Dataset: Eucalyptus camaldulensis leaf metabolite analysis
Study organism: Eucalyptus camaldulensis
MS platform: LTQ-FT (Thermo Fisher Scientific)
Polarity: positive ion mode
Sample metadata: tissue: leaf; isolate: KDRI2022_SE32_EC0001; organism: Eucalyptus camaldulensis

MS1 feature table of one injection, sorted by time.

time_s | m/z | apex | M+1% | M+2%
2190 | 514.265 | 1.5e4 | - | -
2190 | 1043.438 | 1.5e4 | 90 | -
2190 | 265.141 | 1.5e4 | - | -
2190 | 495.243 | 1.4e4 | - | -
2190 | 521.247 | 1.3e4 | - | -
2192 | 535.244 | 5.2e4 | - | -
2192 | 823.366 | 3.8e4 | - | -
2192 | 567.353 | 3.7e4 | - | -
2192 | 267.621 | 3.6e4 | - | -
2192 | 523.752 | 3.4e4 | - | -
2194 | 265.150 | 6.8e4 | - | -
2194 | 807.303 | 4.8e4 | - | -
2194 | 537.195 | 4.7e4 | - | -
2194 | 1067.050 | 3.4e4 | - | -
2194 | 265.152 | 3.0e4 | - | -
2196 | 763.377 | 2.7e4 | - | -
2196 | 567.281 | 2.5e4 | - | -
2196 | 785.343 | 1.2e4 | - | -
2197 | 531.257 | 4.9e4 | 27 | -
2197 | 542.281 | 4.9e4 | - | -
2197 | 785.359 | 3.3e4 | - | -
2197 | 547.216 | 2.4e4 | - | -
2197 | 542.261 | 1.3e4 | - | -
2199 | 236.184 | 1.9e4 | - | -
2201 | 567.205 | 6.7e4 | - | -
2201 | 545.223 | 5.0e4 | - | -
2201 | 780.403 | 1.9e4 | - | -
2203 | 308.001 | 6.8e4 | - | -
2203 | 309.998 | 4.4e4 | - | -
2203 | 397.150 | 2.1e4 | - | -
2205 | 553.301 | 4.9e4 | - | -
2205 | 379.039 | 3.4e4 | - | -
2205 | 724.319 | 3.2e4 | - | -
2205 | 575.283 | 2.9e4 | - | -
2205 | 570.328 | 2.8e4 | - | -
2205 | 540.612 | 2.0e4 | - | -
2205 | 572.299 | 1.9e4 | - | -
2205 | 635.198 | 1.7e4 | - | -
2205 | 577.253 | 1.6e4 | - | -
2205 | 657.180 | 1.2e4 | - | -
